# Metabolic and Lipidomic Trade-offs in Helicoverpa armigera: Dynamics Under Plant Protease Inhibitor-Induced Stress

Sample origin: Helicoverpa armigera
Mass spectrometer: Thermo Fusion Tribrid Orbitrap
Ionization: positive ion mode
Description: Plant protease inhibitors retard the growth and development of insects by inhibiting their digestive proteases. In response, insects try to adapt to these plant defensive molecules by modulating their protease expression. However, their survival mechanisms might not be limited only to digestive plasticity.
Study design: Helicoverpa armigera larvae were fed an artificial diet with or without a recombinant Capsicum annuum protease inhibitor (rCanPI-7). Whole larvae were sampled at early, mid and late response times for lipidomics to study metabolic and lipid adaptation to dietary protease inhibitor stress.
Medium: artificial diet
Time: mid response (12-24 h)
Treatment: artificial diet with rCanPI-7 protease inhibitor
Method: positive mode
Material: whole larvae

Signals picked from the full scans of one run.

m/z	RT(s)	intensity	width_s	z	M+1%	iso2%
910.872	960	4.5e5	15	1	27	-
1059.856	960	1.3e5	13	1	58	-
1033.839	960	1.2e5	15	1	86	-
240.222	960	1.1e5	15	-	-	-
935.939	960	1.1e5	8	-	-	-
233.718	960	8.0e4	17	-	-	-
240.473	960	8.0e4	13	-	-	-
915.827	960	7.5e4	15	-	-	-
1124.993	960	7.4e4	13	-	-	-
240.226	960	7.2e4	13	-	-	-
1102.831	960	6.1e4	11	-	-	-
865.842	960	6.1e4	11	-	-	-
986.970	962	1.2e5	11	-	-	-
1098.976	962	1.0e5	13	1	84	-
1072.959	962	7.1e4	21	1	91	-
960.808	964	7.2e4	22	-	-	-
941.843	966	7.3e5	19	-	-	-
1017.883	966	4.2e5	19	1	61	-
664.458	966	3.1e5	141	-	-	-
981.826	966	3.0e5	21	1	62	-
1007.845	966	2.0e5	17	1	69	-
956.815	966	1.7e5	17	1	19	-
1038.945	966	1.6e5	17	1	101	-
570.458	966	1.1e5	140	-	-	-
1186.078	966	7.9e4	17	-	-	-
1101.827	966	7.6e4	13	-	-	-
556.442	966	7.6e4	118	-	-	-
885.789	966	7.5e4	10	-	-	-
1133.040	966	7.1e4	26	1	73	-
1023.812	966	7.0e4	17	1	98	-
955.812	968	1.6e5	23	-	-	-
860.844	968	1.1e5	17	1	69	-
953.852	970	8.4e5	15	1	69	26
923.885	970	5.8e5	13	1	32	8
995.843	970	6.7e4	11	-	-	-
979.867	971	8.7e5	13	1	67	-
1005.883	971	3.1e5	13	1	70	-
1026.944	971	3.0e5	17	1	78	-
391.284	971	1.3e5	125	1	31	-
353.232	971	9.7e4	136	-	-	-
927.838	971	9.7e4	15	-	-	-
969.826	971	6.5e4	13	1	66	-
918.885	973	9.2e4	15	1	59	-
665.461	975	8.9e4	123	-	-	-
311.185	977	9.5e4	127	-	-	-
1100.990	977	7.2e4	13	1	59	-
1061.869	977	6.8e4	15	1	88	-
983.842	979	2.5e5	18	1	71	29
1009.857	979	2.2e5	18	1	71	-
341.305	979	6.1e4	133	-	-	-
1019.899	981	6.5e5	17	1	70	-
938.904	981	2.8e5	13	-	-	-
962.970	981	1.2e5	11	1	67	-
1040.959	982	7.0e5	13	1	79	-
1045.915	982	1.3e5	20	1	86	-
566.571	982	7.6e4	79	-	-	-
862.860	986	1.0e6	13	1	67	20
927.813	986	6.4e4	33	-	-	-
1002.943	988	1.3e6	17	1	75	-
952.919	988	7.9e4	13	-	-	-
981.883	990	4.7e5	15	1	63	23
1028.959	990	3.8e5	18	1	83	-
1007.899	990	3.5e5	17	1	68	-
1033.914	990	7.7e4	17	1	70	-
1054.975	992	2.2e5	15	1	63	-
1066.953	992	2.2e5	15	1	73	25
565.567	993	1.5e5	109	-	-	-
537.536	993	1.3e5	114	1	39	-
901.727	993	6.7e4	102	1	61	-
874.719	995	1.4e5	41	1	24	-
903.742	995	1.4e5	98	-	-	-
1011.874	997	1.1e5	17	1	79	-
995.898	999	8.2e5	15	1	72	28
1021.914	999	6.6e5	17	1	66	-
1042.975	1001	7.7e5	15	1	74	-
1047.930	1001	2.2e5	17	1	73	-
872.711	1003	8.1e5	52	1	56	-
1073.946	1003	7.5e4	13	1	64	-
517.437	1003	6.8e4	86	-	-	-
1068.991	1005	2.5e5	17	1	92	-
878.731	1005	9.9e4	102	-	-	-
1004.959	1008	4.7e5	15	1	70	26
890.891	1008	2.3e5	13	1	60	21
1036.934	1008	6.9e4	18	1	32	-
1061.946	1008	6.5e4	22	1	87	-
1083.006	1010	2.3e5	13	1	72	-
1009.914	1010	1.3e5	17	1	76	-
1087.962	1010	6.8e4	15	1	106	-
1030.975	1012	3.4e5	17	1	72	-
1056.990	1012	2.2e5	18	1	83	-
478.844	1012	9.4e4	88	-	-	-
877.726	1014	1.6e5	96	-	-	-
1035.930	1014	8.8e4	17	-	-	-
1097.022	1016	1.9e5	28	1	86	-
1019.978	1021	5.4e5	17	1	38	10
1023.930	1021	1.9e5	20	1	81	24
1044.991	1023	4.3e5	18	1	79	35
1049.946	1023	1.5e5	18	1	67	28
1075.961	1023	6.8e4	17	1	57	-
1071.006	1025	2.2e5	20	1	74	-
